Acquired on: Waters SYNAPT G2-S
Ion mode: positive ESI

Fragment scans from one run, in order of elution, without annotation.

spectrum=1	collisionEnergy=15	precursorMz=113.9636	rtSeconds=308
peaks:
[108.8631, 61]
[107.0125, 100]
[84.9605, 100]
[77.0202, 71]
[55.0278, 45]

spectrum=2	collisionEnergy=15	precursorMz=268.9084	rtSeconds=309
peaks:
[265.8087, 59]
[253.2875, 52]
[246.9004, 62]
[245.2958, 50]
[228.8926, 45]
[228.8859, 40]
[210.9837, 81]
[201.1285, 48]
[199.9247, 67]
[197.1305, 36]
[191.0784, 59]
[172.8643, 74]
[168.9256, 69]
[166.9331, 71]
[158.8858, 57]
[156.8916, 62]
[150.9084, 36]
[149.9080, 100]
[141.9825, 59]
[135.0794, 81]
[132.9023, 90]
[84.9592, 52]

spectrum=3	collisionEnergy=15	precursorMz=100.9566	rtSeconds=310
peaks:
[65.0731, 100]
[65.0306, 70]
[60.8518, 59]

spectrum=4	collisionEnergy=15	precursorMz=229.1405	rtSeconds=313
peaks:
[229.1382, 53]
[224.9087, 53]
[221.8161, 45]
[220.9804, 56]
[218.1240, 34]
[213.9203, 36]
[212.0858, 59]
[193.7889, 91]
[168.9227, 41]
[161.1654, 47]
[157.0675, 100]
[150.9112, 39]
[149.9061, 30]
[146.0960, 47]
[143.1273, 62]
[133.0385, 51]
[132.9055, 69]
[132.9014, 83]
[123.8585, 62]
[120.0289, 35]
[85.1197, 36]
[74.9849, 30]

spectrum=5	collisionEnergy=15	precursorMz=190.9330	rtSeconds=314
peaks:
[161.1315, 51]
[151.0509, 49]
[150.9112, 21]
[148.0747, 37]
[147.1143, 28]
[139.0737, 55]
[135.0414, 37]
[122.9679, 25]
[108.9567, 39]
[107.0490, 100]
[101.9364, 20]

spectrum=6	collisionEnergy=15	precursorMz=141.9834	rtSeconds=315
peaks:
[126.5785, 45]
[107.8032, 45]
[104.0087, 47]
[88.1060, 45]
[84.2625, 100]

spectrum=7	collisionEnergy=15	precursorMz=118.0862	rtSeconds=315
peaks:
[113.1258, 100]
[93.0554, 66]

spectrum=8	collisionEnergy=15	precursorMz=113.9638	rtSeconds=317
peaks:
[83.9618, 100]

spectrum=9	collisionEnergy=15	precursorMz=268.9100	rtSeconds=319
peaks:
[239.8076, 21]
[228.9102, 51]
[228.8894, 43]
[215.8335, 21]
[212.9448, 25]
[210.8813, 27]
[190.9335, 41]
[185.0217, 37]
[185.0079, 57]
[184.8641, 35]
[182.9346, 55]
[180.8707, 40]
[175.9223, 29]
[155.8606, 100]
[154.8973, 21]
[153.0234, 24]
[150.9138, 36]
[134.9097, 25]
[133.1558, 33]
[105.8461, 28]
[80.9757, 45]
[56.9646, 35]

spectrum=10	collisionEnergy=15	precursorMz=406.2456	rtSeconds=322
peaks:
[388.8624, 34]
[368.8320, 43]
[366.0215, 47]
[339.1818, 36]
[326.7958, 30]
[322.8362, 42]
[315.8582, 92]
[309.8930, 92]
[291.7947, 28]
[284.8213, 30]
[282.7939, 40]
[279.2826, 47]
[276.7887, 40]
[272.8539, 28]
[265.8016, 42]
[264.8039, 92]
[256.8206, 38]
[254.8482, 45]
[244.8339, 53]
[206.8989, 26]
[206.8706, 55]
[73.0269, 100]

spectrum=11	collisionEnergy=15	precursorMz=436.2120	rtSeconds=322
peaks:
[415.2046, 51]
[414.1945, 100]
[397.0723, 32]
[380.2648, 45]
[349.8240, 58]
[349.1818, 57]
[339.3427, 82]
[332.8137, 29]
[331.8001, 33]
[313.8414, 34]
[312.8463, 45]
[305.8231, 32]
[302.8962, 33]
[276.8110, 58]
[269.8237, 32]
[269.7845, 50]
[268.8412, 33]
[237.0586, 37]
[215.9875, 32]
[205.0569, 43]
[189.0438, 57]
[145.0175, 33]

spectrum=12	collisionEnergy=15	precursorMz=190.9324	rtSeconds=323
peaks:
[165.0455, 20]
[161.0974, 33]
[151.0762, 42]
[135.0223, 51]
[110.0590, 25]
[108.0570, 59]
[108.0531, 90]
[107.0501, 100]

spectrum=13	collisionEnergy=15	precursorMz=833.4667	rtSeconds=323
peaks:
[833.4787, 41]
[833.4623, 100]
[809.3019, 1]
[790.4557, 1]
[778.3842, 1]
[767.7722, 1]
[754.5394, 2]
[736.3279, 2]
[702.5713, 1]
[693.1141, 1]
[683.6825, 1]
[681.0307, 1]
[676.1460, 1]
[660.2263, 1]
[658.6318, 1]
[634.4132, 1]
[632.0776, 1]
[624.4631, 1]
[622.5594, 1]
[555.7728, 2]
[477.9459, 1]
[292.9676, 1]

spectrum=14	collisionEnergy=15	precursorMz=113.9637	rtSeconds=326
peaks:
[108.1917, 100]
[83.6936, 78]
[76.9336, 65]
[72.9366, 81]

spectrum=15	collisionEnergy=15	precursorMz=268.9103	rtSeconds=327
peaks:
[228.8896, 79]
[212.9421, 28]
[212.8759, 28]
[210.8781, 100]
[208.0867, 32]
[204.9007, 41]
[192.8726, 63]
[191.9259, 28]
[179.0534, 52]
[172.8848, 59]
[172.8589, 42]
[168.7991, 28]
[167.9172, 63]
[157.8903, 56]
[148.9227, 54]
[148.0925, 38]
[142.9509, 49]
[139.8659, 90]
[122.0518, 49]
[114.9173, 42]
[100.9700, 75]
[94.0658, 62]

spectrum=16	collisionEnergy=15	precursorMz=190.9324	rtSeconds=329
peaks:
[175.0079, 72]
[159.1146, 49]
[135.0463, 51]
[132.9057, 100]
[132.8992, 54]
[123.0429, 34]
[97.9976, 34]
[70.9424, 32]

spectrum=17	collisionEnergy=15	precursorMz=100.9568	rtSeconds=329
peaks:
[93.0514, 100]
[64.9580, 57]
[64.8741, 63]
[60.9227, 73]

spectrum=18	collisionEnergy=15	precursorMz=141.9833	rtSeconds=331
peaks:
[103.0547, 41]
[102.0110, 63]
[60.9891, 100]
[60.9860, 55]
[60.9292, 41]

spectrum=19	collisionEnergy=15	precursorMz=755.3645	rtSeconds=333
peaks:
[750.8613, 51]
[746.1129, 100]
[722.6099, 56]
[719.9215, 59]
[697.8744, 53]
[657.9677, 46]
[623.8218, 49]
[561.1064, 46]
[497.5817, 44]
[432.7279, 50]
[336.7745, 48]
[327.7933, 58]
[303.7698, 57]
[298.1531, 54]
[289.7216, 59]
[268.9012, 53]
[245.8047, 45]
[221.0772, 66]
[167.0792, 50]
[138.0549, 49]
[110.0704, 53]
[78.9998, 74]

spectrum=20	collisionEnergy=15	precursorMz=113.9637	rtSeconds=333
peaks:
[113.9634, 54]
[108.2523, 50]
[108.0369, 81]
[104.2193, 100]
[103.1081, 77]
[99.2067, 60]
[63.8361, 27]
[53.7563, 33]

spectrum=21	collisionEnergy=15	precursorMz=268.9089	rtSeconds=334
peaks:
[249.8306, 36]
[246.7734, 26]
[226.8702, 29]
[223.1359, 24]
[221.8485, 24]
[189.8757, 28]
[183.0913, 76]
[182.9346, 26]
[176.9337, 28]
[171.8602, 19]
[166.9350, 100]
[161.9004, 56]
[156.8898, 19]
[155.8600, 22]
[150.9138, 26]
[146.9040, 42]
[138.0624, 28]
[137.0941, 50]
[132.9011, 31]
[127.8655, 36]
[56.9665, 30]

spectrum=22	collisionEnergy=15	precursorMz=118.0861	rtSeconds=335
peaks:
[99.7362, 100]

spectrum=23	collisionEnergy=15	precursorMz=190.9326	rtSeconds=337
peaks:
[183.0299, 31]
[181.0622, 59]
[173.0746, 82]
[139.1766, 41]
[137.9901, 84]
[135.0464, 37]
[111.9691, 27]
[107.0473, 100]

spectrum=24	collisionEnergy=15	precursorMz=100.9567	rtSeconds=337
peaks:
[96.5592, 100]

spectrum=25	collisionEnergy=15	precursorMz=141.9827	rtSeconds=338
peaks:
[125.1613, 19]
[122.0728, 11]
[120.9147, 44]
[103.9536, 14]
[100.9579, 100]
[84.0796, 17]

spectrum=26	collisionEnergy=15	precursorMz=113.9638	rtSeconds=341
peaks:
[111.9385, 50]
[108.9285, 92]
[101.0369, 80]
[100.0339, 55]
[74.9004, 80]
[67.0911, 58]
[63.9312, 48]
[60.0551, 100]
[53.9673, 50]
[52.0544, 88]
[51.9271, 50]
[50.9836, 38]

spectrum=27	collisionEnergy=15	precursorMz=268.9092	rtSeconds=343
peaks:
[226.9262, 44]
[225.8640, 29]
[212.9230, 66]
[210.9028, 100]
[208.9400, 69]
[208.8708, 24]
[207.0075, 32]
[199.8745, 93]
[192.8742, 40]
[182.9343, 94]
[167.9201, 29]
[166.9360, 35]
[157.8884, 72]
[156.8880, 24]
[149.9066, 31]
[140.8662, 47]
[137.8748, 28]
[132.9019, 97]
[128.8930, 68]

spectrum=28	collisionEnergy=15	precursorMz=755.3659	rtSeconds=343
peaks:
[751.6125, 100]
[751.1492, 45]
[671.5619, 39]
[671.3629, 41]
[669.9037, 47]
[659.3132, 59]
[653.6960, 54]
[644.2717, 38]
[625.7034, 53]
[617.6986, 58]
[617.3904, 33]
[611.1487, 38]
[556.1928, 46]
[406.8392, 39]
[396.1790, 92]
[391.8896, 78]
[384.7416, 66]
[335.2062, 36]
[281.0479, 39]
[231.0982, 33]
[222.1222, 36]
[84.0439, 35]

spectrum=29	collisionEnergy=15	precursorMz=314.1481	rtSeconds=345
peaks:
[308.7481, 60]
[276.7455, 74]
[261.9648, 43]
[251.9666, 52]
[243.3045, 38]
[230.8111, 69]
[214.8824, 30]
[211.8878, 38]
[209.8742, 45]
[192.0707, 70]
[191.1964, 29]
[191.0633, 55]
[184.9443, 38]
[173.0774, 65]
[163.0327, 73]
[156.0675, 43]
[146.0822, 52]
[145.0508, 26]
[134.0878, 45]
[131.0639, 49]
[125.8872, 55]
[108.0679, 100]

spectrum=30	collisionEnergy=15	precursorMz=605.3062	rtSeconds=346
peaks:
[605.3087, 100]
[522.7276, 8]
[512.3630, 6]
[504.7454, 2]
[499.2392, 2]
[471.0616, 2]
[445.2217, 3]
[420.1246, 2]
[372.1104, 2]
[367.1679, 2]
[325.7191, 4]
[220.8826, 2]
[193.0593, 2]
[192.0650, 2]
[191.0627, 36]
[165.0437, 4]
[163.0316, 47]
[162.9973, 3]
[137.0245, 3]
[134.0805, 2]
[131.0607, 2]
[91.0210, 4]

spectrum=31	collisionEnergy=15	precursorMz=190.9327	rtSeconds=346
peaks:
[178.8343, 22]
[168.9200, 27]
[153.1181, 30]
[152.9424, 38]
[152.9154, 37]
[135.0493, 100]
[135.0417, 14]
[134.8907, 21]
[132.9032, 20]
[113.9649, 15]
[107.0507, 68]

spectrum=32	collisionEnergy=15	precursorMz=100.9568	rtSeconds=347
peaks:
[96.5742, 100]

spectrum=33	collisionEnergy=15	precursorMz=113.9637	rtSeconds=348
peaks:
[106.9463, 93]
[103.9072, 100]
[101.1007, 71]
[99.9744, 57]
[92.1047, 54]
[76.9540, 50]

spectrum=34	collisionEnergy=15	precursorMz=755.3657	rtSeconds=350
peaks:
[736.0638, 43]
[705.6695, 48]
[697.2769, 51]
[667.3453, 62]
[663.7768, 73]
[633.6395, 60]
[622.2956, 100]
[603.3409, 60]
[585.2123, 71]
[578.6986, 41]
[552.2806, 49]
[520.2589, 39]
[502.2670, 89]
[484.7188, 44]
[405.2030, 56]
[400.2548, 47]
[367.2063, 40]
[322.1114, 41]
[301.1120, 42]
[169.0776, 56]
[129.0630, 38]
[84.0467, 44]

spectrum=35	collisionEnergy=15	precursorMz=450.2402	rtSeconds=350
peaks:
[450.2407, 100]
[202.1069, 1]

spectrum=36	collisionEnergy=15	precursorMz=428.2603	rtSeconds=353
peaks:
[424.3927, 36]
[419.3121, 30]
[419.2576, 61]
[416.2260, 28]
[389.2116, 28]
[370.1729, 30]
[361.2332, 32]
[338.1935, 28]
[306.8536, 72]
[293.8011, 34]
[285.0155, 54]
[284.1811, 27]
[277.8861, 29]
[251.9753, 30]
[202.1070, 100]
[188.8679, 25]
[177.0606, 31]
[158.9659, 61]
[146.0536, 45]
[145.0491, 28]
[129.9821, 25]
[81.0699, 43]

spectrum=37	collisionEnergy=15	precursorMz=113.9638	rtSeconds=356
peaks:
[110.1148, 55]
[108.8803, 100]
[96.0939, 58]
[86.9985, 23]
[78.9308, 33]
[67.9558, 84]
[53.0707, 55]
[50.0424, 34]

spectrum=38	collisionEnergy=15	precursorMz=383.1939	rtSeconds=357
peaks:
[345.1539, 61]
[344.7970, 100]
[327.8043, 59]
[324.8512, 45]
[324.8394, 66]
[321.0859, 68]
[307.8229, 45]
[284.8841, 73]
[256.8463, 82]
[255.0548, 61]
[254.8488, 80]
[219.9418, 59]
[206.8181, 55]
[165.0259, 52]
[158.8814, 89]
[152.1016, 52]
[143.0928, 100]
[136.9299, 50]
[123.1159, 91]
[123.0693, 45]
[120.8799, 89]
[114.0927, 77]

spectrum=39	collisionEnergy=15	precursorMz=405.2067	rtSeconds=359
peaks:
[405.2097, 100]
[381.2417, 46]
[327.6818, 29]
[311.8797, 66]
[284.1958, 53]
[283.7822, 34]
[273.0480, 21]
[264.8228, 20]
[264.0797, 33]
[258.8342, 29]
[256.7918, 34]
[251.8029, 34]
[240.9443, 21]
[236.1978, 33]
[231.8638, 21]
[229.1289, 24]
[166.1576, 21]
[143.9927, 24]
[128.1128, 26]
[81.0713, 56]
[73.0303, 29]
[69.8972, 29]

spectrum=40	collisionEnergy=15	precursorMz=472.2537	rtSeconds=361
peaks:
[472.2535, 100]

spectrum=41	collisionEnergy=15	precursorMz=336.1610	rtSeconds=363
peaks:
[309.1357, 28]
[281.1073, 48]
[270.7118, 40]
[259.9664, 42]
[255.8369, 100]
[235.8197, 43]
[233.8606, 28]
[212.8275, 57]
[209.8743, 57]
[191.0663, 27]
[191.0603, 30]
[190.0497, 33]
[175.0410, 50]
[173.8770, 77]
[159.0897, 30]
[156.9687, 28]
[147.9976, 35]
[134.9425, 32]
[132.9037, 33]
[124.9099, 52]
[116.9320, 42]
[73.0830, 67]

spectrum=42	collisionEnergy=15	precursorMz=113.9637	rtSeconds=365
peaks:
[111.1205, 19]
[105.8587, 16]
[103.8684, 32]
[102.1295, 18]
[100.9030, 23]
[95.9239, 100]
[90.9362, 15]
[87.9718, 31]
[72.9386, 28]
[71.0600, 47]
[70.9987, 30]
[63.9165, 38]
[55.9378, 16]
[54.9427, 32]

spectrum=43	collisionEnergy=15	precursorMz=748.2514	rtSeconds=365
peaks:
[748.2585, 52]
[746.0374, 64]
[740.0038, 48]
[721.8709, 66]
[715.7090, 66]
[715.1909, 56]
[712.8535, 100]
[701.0034, 37]
[691.2145, 34]
[642.9062, 33]
[615.2455, 34]
[603.5920, 31]
[513.5462, 36]
[500.2238, 31]
[457.2190, 32]
[455.4496, 33]
[438.2161, 34]
[330.1807, 46]
[328.6963, 34]
[269.2929, 29]
[185.0879, 27]
[133.0650, 27]

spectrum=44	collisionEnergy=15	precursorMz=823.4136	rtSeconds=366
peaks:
[802.0930, 32]
[772.9740, 34]
[753.8975, 34]
[743.4263, 31]
[737.8956, 50]
[733.0111, 33]
[699.9906, 41]
[666.8549, 100]
[610.1549, 40]
[566.2703, 42]
[565.3829, 33]
[558.7833, 33]
[513.1695, 33]
[457.2274, 37]
[357.6737, 39]
[279.1434, 36]
[235.1019, 54]
[234.1205, 60]
[230.1090, 34]
[185.1257, 41]
[168.1125, 49]
[120.0799, 53]

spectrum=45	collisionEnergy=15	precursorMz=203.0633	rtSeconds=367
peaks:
[203.0638, 100]
[198.8192, 16]
[189.1141, 20]
[189.0965, 21]
[188.1028, 9]
[188.0364, 15]
[187.0467, 19]
[171.1128, 10]
[164.8992, 9]
[163.0281, 12]
[161.1251, 28]
[155.0834, 9]
[146.9876, 15]
[132.9020, 28]
[123.0797, 19]
[98.9599, 14]
[56.9625, 10]

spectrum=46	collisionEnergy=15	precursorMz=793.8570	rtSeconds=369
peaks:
[793.8517, 94]
[792.2949, 56]
[792.0912, 26]
[792.0688, 76]
[791.9966, 30]
[791.9565, 100]
[791.6969, 33]
[791.2849, 25]
[790.3567, 21]
[790.3013, 67]
[790.1807, 37]
[789.3985, 30]
[779.0377, 39]
[766.8237, 21]
[765.0453, 28]
[747.9434, 39]
[743.6170, 21]
[690.7082, 41]
[690.5297, 34]
[690.3738, 23]
[690.3436, 26]
[110.0708, 24]

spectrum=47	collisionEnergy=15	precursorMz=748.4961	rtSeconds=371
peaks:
[745.8553, 62]
[739.8708, 72]
[728.2191, 61]
[705.8499, 46]
[705.5847, 96]
[694.2884, 30]
[683.2993, 30]
[660.7368, 38]
[636.1794, 31]
[619.8287, 100]
[587.2520, 40]
[574.2056, 45]
[524.2365, 44]
[523.7588, 28]
[493.7843, 30]
[447.2431, 30]
[361.8005, 28]
[356.8265, 53]
[301.1517, 29]
[270.1074, 40]
[170.0595, 33]
[127.0485, 28]

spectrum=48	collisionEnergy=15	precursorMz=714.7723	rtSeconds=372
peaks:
[705.6887, 36]
[678.3578, 38]
[676.6512, 40]
[643.9736, 62]
[633.3304, 44]
[629.7344, 51]
[627.3063, 64]
[614.8550, 39]
[595.6340, 68]
[577.3566, 79]
[563.9816, 74]
[508.2818, 44]
[451.4654, 51]
[390.2158, 45]
[243.1305, 43]
[167.0866, 36]
[141.0967, 42]
[129.1039, 71]
[110.0724, 100]
[98.0603, 43]
[86.0965, 66]
[84.0816, 63]

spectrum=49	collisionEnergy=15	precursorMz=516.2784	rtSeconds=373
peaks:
[516.2799, 100]
[503.0712, 6]
[495.1987, 4]
[477.5363, 4]
[358.2471, 5]
[324.6575, 4]
[322.1909, 4]
[311.7885, 4]
[284.8490, 5]
[282.7970, 3]
[261.1323, 4]
[247.0995, 3]
[150.1763, 8]
[140.0844, 5]
[133.1786, 6]
[98.9090, 14]
[91.9333, 4]
[82.0683, 4]
[72.0619, 8]
[70.0418, 8]
[69.0241, 3]
[50.0123, 4]

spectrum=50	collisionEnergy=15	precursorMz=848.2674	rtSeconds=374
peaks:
[846.4472, 41]
[846.1494, 88]
[842.8206, 64]
[842.2283, 37]
[831.3729, 41]
[820.8134, 46]
[820.7319, 42]
[812.9737, 69]
[810.6084, 37]
[797.2220, 59]
[795.2275, 37]
[790.2786, 37]
[788.2603, 43]
[773.2203, 45]
[771.6009, 45]
[764.3843, 40]
[748.8868, 39]
[739.5009, 46]
[136.0758, 67]
[129.1019, 41]
[120.0805, 100]
[84.0798, 54]

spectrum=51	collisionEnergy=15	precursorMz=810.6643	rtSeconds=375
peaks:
[808.4601, 100]
[800.4155, 66]
[797.5512, 57]
[797.0063, 52]
[793.6781, 65]
[788.9001, 45]
[786.9380, 58]
[786.3395, 40]
[786.2613, 50]
[785.0508, 45]
[779.6879, 51]
[777.2007, 41]
[760.7830, 40]
[760.2731, 44]
[749.7964, 54]
[729.7191, 73]
[697.2725, 71]
[237.1211, 47]
[136.0760, 93]
[129.1016, 50]
[120.0807, 92]
[84.0445, 46]

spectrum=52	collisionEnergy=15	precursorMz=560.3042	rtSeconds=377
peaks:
[560.3041, 100]
[452.3156, 1]
[397.9214, 1]
[363.8457, 1]
[347.0481, 1]
[124.9119, 1]
[116.0163, 1]
[114.0519, 1]
[111.1059, 1]
[72.9126, 1]
[71.0281, 1]
[71.0137, 1]
[70.9917, 1]
[70.9065, 1]
[70.8892, 1]
[69.9253, 1]
[69.9203, 1]
[69.8879, 2]
[64.9921, 1]
[54.9813, 1]
[53.0700, 1]
[51.0540, 1]

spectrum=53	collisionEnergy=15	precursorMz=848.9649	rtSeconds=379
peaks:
[842.8551, 43]
[840.5588, 36]
[838.3192, 47]
[831.4076, 60]
[831.0604, 44]
[830.2010, 53]
[815.3314, 64]
[810.1536, 100]
[794.7624, 46]
[793.5531, 49]
[791.8751, 47]
[787.3897, 47]
[775.2405, 36]
[750.6837, 49]
[744.7014, 42]
[654.5935, 77]
[639.1907, 43]
[136.0757, 80]
[129.1037, 39]
[120.0811, 68]
[110.0712, 93]
[86.0969, 37]

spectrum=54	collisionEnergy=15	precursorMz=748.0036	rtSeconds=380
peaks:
[700.8960, 42]
[686.6441, 46]
[670.0753, 76]
[656.2528, 46]
[642.8188, 48]
[597.7927, 44]
[585.8450, 39]
[583.6395, 47]
[582.6285, 61]
[558.7620, 47]
[557.2593, 54]
[552.2391, 40]
[495.7532, 40]
[491.2233, 55]
[352.1930, 46]
[286.0909, 75]
[243.1323, 46]
[222.1020, 50]
[169.1310, 50]
[139.0528, 57]
[86.0967, 100]
[70.0648, 40]

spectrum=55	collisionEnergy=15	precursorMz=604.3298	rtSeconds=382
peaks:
[604.3317, 100]
[519.5394, 6]
[315.7607, 18]
[315.0303, 4]
[296.3469, 8]
[229.9584, 4]
[184.0937, 5]
[177.8446, 4]
[168.0729, 4]
[161.8527, 10]
[149.1202, 4]
[141.1779, 4]
[139.8607, 7]
[115.9080, 5]
[88.0506, 7]
[80.8901, 5]
[72.9896, 4]
[68.8916, 6]
[66.9751, 7]
[60.9209, 17]
[55.9250, 5]
[51.9425, 7]

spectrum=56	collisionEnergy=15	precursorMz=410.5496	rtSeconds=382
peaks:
[354.0989, 100]
[353.1678, 32]
[350.8312, 28]
[349.8181, 24]
[347.2449, 24]
[338.8666, 32]
[335.8817, 56]
[310.3084, 25]
[301.1418, 31]
[297.0952, 50]
[278.9866, 30]
[271.0565, 51]
[218.8894, 32]
[215.1324, 39]
[210.8315, 28]
[202.1065, 53]
[197.8592, 34]
[184.1336, 35]
[125.0706, 31]
[120.0822, 68]
[89.9401, 32]
[84.0812, 30]

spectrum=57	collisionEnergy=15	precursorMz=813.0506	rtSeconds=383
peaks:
[807.7702, 40]
[786.1893, 31]
[783.1954, 26]
[768.8584, 31]
[768.5898, 38]
[762.3756, 26]
[756.1425, 32]
[741.6359, 34]
[720.1262, 35]
[714.7971, 44]
[712.5175, 61]
[708.3682, 54]
[707.0259, 29]
[698.8865, 31]
[698.6581, 82]
[686.3528, 31]
[641.6960, 27]
[615.7896, 34]
[184.0733, 100]
[110.0710, 40]
[84.0795, 31]
[81.8969, 27]

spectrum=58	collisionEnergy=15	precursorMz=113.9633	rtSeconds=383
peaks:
[100.1808, 4]
[98.1577, 8]
[92.6202, 5]
[82.4436, 100]

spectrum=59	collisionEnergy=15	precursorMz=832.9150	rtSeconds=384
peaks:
[829.6643, 61]
[828.0578, 37]
[825.4072, 58]
[824.1765, 53]
[820.4185, 64]
[799.6229, 41]
[795.9293, 63]
[753.6672, 38]
[728.0658, 31]
[700.7841, 47]
[690.5771, 68]
[635.3327, 35]
[556.1949, 51]
[514.1396, 31]
[478.7720, 42]
[404.1478, 32]
[366.1467, 65]
[271.1368, 31]
[230.8122, 100]
[155.9078, 57]
[136.0757, 43]
[120.0796, 30]

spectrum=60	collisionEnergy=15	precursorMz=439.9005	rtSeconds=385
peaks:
[364.7679, 29]
[230.8740, 28]
[167.1067, 84]
[162.8719, 43]
[153.1736, 36]
[135.0336, 32]
[129.9798, 32]
[120.8684, 48]
[106.9220, 37]
[97.1255, 92]
[93.9363, 50]
[90.9103, 53]
[84.1130, 27]
[76.0479, 33]
[74.0156, 27]
[70.9724, 61]
[67.9503, 29]
[66.9464, 66]
[64.9146, 27]
[58.0171, 27]
[56.9126, 100]
[50.0006, 93]

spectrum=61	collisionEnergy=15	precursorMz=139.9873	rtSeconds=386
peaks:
[128.0600, 28]
[100.9588, 29]
[99.9643, 18]
[98.9845, 33]
[98.9601, 100]

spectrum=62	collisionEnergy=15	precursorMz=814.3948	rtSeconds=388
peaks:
[803.4244, 16]
[800.4129, 18]
[757.3276, 12]
[743.7227, 12]
[740.7462, 12]
[664.3225, 20]
[640.1306, 16]
[595.2867, 12]
[594.2472, 13]
[584.9521, 14]
[582.9945, 35]
[577.9737, 12]
[461.2467, 13]
[391.1288, 22]
[359.0800, 12]
[355.1524, 16]
[311.0868, 12]
[229.1373, 11]
[184.0739, 100]
[184.0693, 32]
[86.0978, 16]
[84.0804, 11]

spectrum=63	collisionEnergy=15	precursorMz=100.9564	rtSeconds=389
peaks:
[58.2721, 100]
